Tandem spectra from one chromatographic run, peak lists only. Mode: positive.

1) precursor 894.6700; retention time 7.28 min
m/z | 184.0724 | 836.6152 | 862.6301 | 894.6688
I | 20 | 100 | 98 | 20

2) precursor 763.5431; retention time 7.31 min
m/z | 124.9998 | 184.0735 | 185.0762 | 579.5320 | 761.1600
I | 5 | 100 | 32 | 6 | 11

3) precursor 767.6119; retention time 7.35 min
m/z | 184.0730 | 361.2738 | 392.2926 | 611.5406 | 752.5583 | 767.6127
I | 9 | 56 | 30 | 16 | 100 | 52

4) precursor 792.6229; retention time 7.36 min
m/z | 184.0730 | 185.0762 | 186.0773 | 788.6145 | 792.6280
I | 57 | 5 | 5 | 55 | 100

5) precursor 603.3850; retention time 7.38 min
m/z | 88.1120 | 265.2728 | 279.1160 | 335.1735 | 370.3572 | 586.4230
I | 37 | 52 | 77 | 29 | 35 | 100

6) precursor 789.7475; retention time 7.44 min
m/z | 125.0001 | 184.0733 | 184.9609 | 185.0759 | 787.0921
I | 6 | 100 | 5 | 31 | 16

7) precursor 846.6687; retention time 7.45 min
m/z | 184.0733 | 788.6186 | 789.6210 | 846.6650
I | 18 | 100 | 8 | 23

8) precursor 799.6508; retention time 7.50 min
m/z | 184.0735 | 786.6031 | 788.6183 | 789.6221
I | 100 | 47 | 25 | 7

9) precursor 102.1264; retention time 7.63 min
m/z | 60.0465 | 60.0826 | 102.1280
I | 78 | 28 | 100

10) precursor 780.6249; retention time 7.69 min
m/z | 184.0728 | 389.3055 | 392.2926 | 512.3157 | 597.4838 | 639.5710 | 721.4927 | 750.5599
I | 11 | 68 | 26 | 5 | 4 | 84 | 15 | 100

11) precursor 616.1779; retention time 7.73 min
m/z | 149.0945 | 163.1130 | 165.0896 | 391.2792 | 401.3423 | 413.2668 | 429.3733 | 557.1572 | 616.1765
I | 5 | 7 | 13 | 7 | 5 | 30 | 96 | 5 | 100

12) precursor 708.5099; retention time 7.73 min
m/z | 337.2770 | 339.2902 | 495.2685 | 551.3328 | 601.5191 | 607.3889 | 636.5558 | 663.4557 | 685.4348 | 708.5103
I | 10 | 12 | 10 | 14 | 35 | 20 | 19 | 51 | 49 | 100

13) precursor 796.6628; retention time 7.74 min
m/z | 184.0731 | 551.3316 | 601.5188 | 607.3912 | 616.6058 | 663.4538 | 685.4351 | 708.5126 | 764.6103 | 778.6575
I | 36 | 15 | 11 | 23 | 17 | 36 | 14 | 37 | 100 | 33

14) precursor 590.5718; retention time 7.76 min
m/z | 133.0849 | 143.0171 | 151.0963 | 195.1223 | 329.2145 | 515.4078 | 515.4299 | 532.4374 | 532.5308 | 590.5679
I | 13 | 19 | 16 | 32 | 32 | 44 | 17 | 16 | 42 | 100

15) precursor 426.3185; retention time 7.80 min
m/z | 101.0577 | 162.9471 | 180.9540 | 216.9797 | 264.2791 | 409.2812
I | 4 | 22 | 12 | 32 | 100 | 18

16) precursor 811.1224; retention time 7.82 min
m/z | 184.0724 | 185.0759 | 626.5847 | 627.5858 | 668.6057 | 750.5780 | 751.5820 | 804.5933
I | 100 | 8 | 27 | 6 | 6 | 44 | 8 | 6

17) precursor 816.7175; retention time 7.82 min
m/z | 184.0724 | 185.0756 | 186.0770 | 758.5669 | 798.6811 | 809.6530 | 810.6029 | 811.6037
I | 100 | 31 | 19 | 12 | 5 | 5 | 28 | 92

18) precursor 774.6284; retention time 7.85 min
m/z | 184.0730 | 591.5722 | 605.4750 | 732.5911 | 774.6386
I | 25 | 17 | 1 | 13 | 100

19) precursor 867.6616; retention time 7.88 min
m/z | 184.0737 | 795.6779 | 813.6868 | 867.6685
I | 87 | 5 | 99 | 100

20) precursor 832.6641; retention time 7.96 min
m/z | 184.0736 | 790.6329 | 832.6645
I | 18 | 64 | 100

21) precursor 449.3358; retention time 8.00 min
m/z | 59.0625 | 149.0219 | 177.0025 | 195.0169 | 219.0565 | 237.0654 | 279.0953 | 449.3396
I | 100 | 6 | 5 | 9 | 16 | 4 | 35 | 90

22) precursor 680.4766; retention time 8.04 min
m/z | 313.2738 | 339.2904 | 495.2631 | 551.3284 | 577.5175 | 595.5345 | 607.3909 | 612.5545 | 663.4528 | 680.4745
I | 39 | 43 | 11 | 13 | 100 | 5 | 15 | 28 | 52 | 5

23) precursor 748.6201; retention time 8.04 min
m/z | 184.0719 | 339.2909 | 495.2651 | 551.3256 | 577.5180 | 607.3896 | 607.5608 | 663.4529 | 680.4705 | 748.6140
I | 22 | 15 | 28 | 25 | 48 | 36 | 27 | 92 | 10 | 100

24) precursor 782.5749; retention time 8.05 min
m/z | 184.0724 | 391.3204 | 599.4974 | 641.5863 | 723.4934 | 748.6196 | 782.5768
I | 11 | 1 | 1 | 24 | 2 | 2 | 100

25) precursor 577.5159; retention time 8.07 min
m/z | 189.1665 | 259.2397 | 369.3521 | 558.4857 | 577.5174
I | 4 | 5 | 100 | 14 | 22

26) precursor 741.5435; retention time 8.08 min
m/z | 339.2901 | 373.2007 | 603.5357 | 621.5483 | 638.5719 | 741.5452
I | 100 | 7 | 97 | 7 | 31 | 89

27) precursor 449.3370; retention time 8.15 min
m/z | 59.0623 | 149.0218 | 279.1635 | 391.2826 | 436.3415 | 449.3364
I | 100 | 49 | 12 | 28 | 48 | 25

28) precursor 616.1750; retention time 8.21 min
m/z | 553.4595 | 557.1539 | 576.5333 | 589.4590 | 589.5327 | 616.1765
I | 66 | 8 | 100 | 38 | 62 | 82

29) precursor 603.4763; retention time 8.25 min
m/z | 333.1789 | 369.3506 | 475.4422 | 478.3849 | 537.3943 | 537.5157 | 569.4329 | 569.4907 | 603.4780
I | 6 | 16 | 4 | 5 | 41 | 4 | 100 | 4 | 9

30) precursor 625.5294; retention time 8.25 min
m/z | 59.0628 | 239.0900 | 257.1117 | 363.1771 | 369.3444 | 537.3975 | 569.4305 | 580.5688 | 603.4573 | 603.5626
I | 10 | 8 | 20 | 6 | 27 | 49 | 100 | 7 | 19 | 9

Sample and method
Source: Mus musculus
Study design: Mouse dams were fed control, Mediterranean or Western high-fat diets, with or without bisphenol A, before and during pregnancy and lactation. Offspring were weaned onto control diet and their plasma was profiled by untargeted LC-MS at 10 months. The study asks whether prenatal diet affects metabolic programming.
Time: 10 months
Material: plasma
Treatment: maternal Western diet plus BPA
Title: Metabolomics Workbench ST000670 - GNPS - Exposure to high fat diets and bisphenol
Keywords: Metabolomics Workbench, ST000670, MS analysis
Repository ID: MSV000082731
